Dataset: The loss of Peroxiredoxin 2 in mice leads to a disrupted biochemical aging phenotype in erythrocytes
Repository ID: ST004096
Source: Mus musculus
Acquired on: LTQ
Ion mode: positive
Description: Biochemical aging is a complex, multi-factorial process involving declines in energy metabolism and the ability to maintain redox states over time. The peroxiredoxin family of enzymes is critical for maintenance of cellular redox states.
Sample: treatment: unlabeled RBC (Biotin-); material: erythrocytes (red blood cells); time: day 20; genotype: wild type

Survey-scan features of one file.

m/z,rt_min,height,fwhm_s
146.2,0.54,5.8e5,6
105.0,0.54,1.5e5,4
136.9,0.54,8.9e4,5
150.9,0.54,2.6e5,4
119.0,0.54,1.0e5,3
166.9,0.54,8.6e4,4
164.9,0.54,8.2e4,4
133.0,0.56,1.2e5,4
147.1,0.57,5.0e5,2
462.7,0.63,1.7e5,4
530.7,0.63,1.0e5,4
766.5,0.63,9.8e4,3
850.5,0.63,8.6e4,3
107.0,0.64,1.1e6,4
123.0,0.64,7.3e5,4
168.8,0.64,4.7e5,3
258.9,0.64,4.7e5,3
326.7,0.64,3.7e5,4
342.7,0.64,3.4e5,3
274.8,0.64,3.1e5,3
152.9,0.64,3.0e5,4
410.7,0.64,3.0e5,3
206.9,0.64,2.9e5,3
478.7,0.64,2.6e5,4
310.8,0.64,2.3e5,4
494.6,0.64,2.2e5,3
562.6,0.64,2.1e5,3
630.5,0.64,1.9e5,3
614.6,0.64,1.7e5,3
426.7,0.64,1.7e5,3
358.7,0.64,1.6e5,3
714.5,0.64,1.5e5,3
646.5,0.64,1.5e5,2
578.6,0.64,1.5e5,3
698.5,0.64,1.5e5,3
125.0,0.64,1.2e5,4
510.6,0.64,1.1e5,3
782.5,0.64,1.0e5,3
290.8,0.64,1.0e5,3
730.4,0.64,9.9e4,2
682.6,0.64,8.8e4,3
189.2,0.64,2.0e6,3
190.9,0.64,9.8e5,3
242.9,0.64,3.2e5,5
227.1,0.64,2.3e5,4
159.0,0.64,2.1e5,5
378.8,0.64,9.8e4,4
294.9,0.64,9.2e4,4
662.4,0.64,8.9e4,3
175.0,0.65,8.4e5,4
236.1,0.65,1.3e5,1
104.1,0.66,6.1e6,1
198.1,0.66,1.7e5,1
185.1,0.66,1.3e5,2
156.1,0.66,1.1e5,1
147.1,0.66,1.4e6,2
126.1,0.66,1.3e5,2
127.1,0.66,8.8e4,2
133.1,0.66,8.7e4,3
210.1,0.68,3.3e5,2
226.1,0.68,2.9e5,2
120.1,0.68,1.5e5,2
184.1,0.68,1.3e5,2
397.0,0.68,1.0e5,3
277.0,0.68,9.6e4,2
162.1,0.68,1.3e6,2
285.9,0.68,1.3e6,3
148.1,0.68,4.0e5,3
258.1,0.68,1.7e5,2
260.9,0.68,9.7e4,5
338.3,0.68,9.5e4,2
170.1,0.69,1.0e6,3
357.0,0.69,5.0e5,2
202.0,0.69,3.6e5,2
374.9,0.69,3.2e5,2
152.1,0.69,2.9e5,3
169.2,0.69,2.9e5,4
339.1,0.69,2.6e5,2
356.1,0.69,2.0e5,3
187.9,0.69,1.5e5,3
151.1,0.69,1.3e5,5
193.1,0.69,1.1e5,2
472.7,0.69,1.1e5,3
118.1,0.69,1.3e6,2
205.1,0.69,5.0e5,3
176.1,0.69,2.6e5,2
374.2,0.69,1.5e5,3
219.9,0.69,1.4e5,2
187.2,0.69,9.9e4,3
279.0,0.69,9.8e4,5
201.3,0.70,1.1e5,3
181.1,0.70,1.0e5,7
146.1,0.73,6.1e5,2
132.1,0.73,5.5e5,2
116.1,0.76,5.8e5,2
162.1,0.76,9.0e4,2
230.1,0.79,1.9e6,3
459.1,0.79,1.8e5,3
457.1,0.80,2.3e5,3
278.1,0.89,9.7e4,2
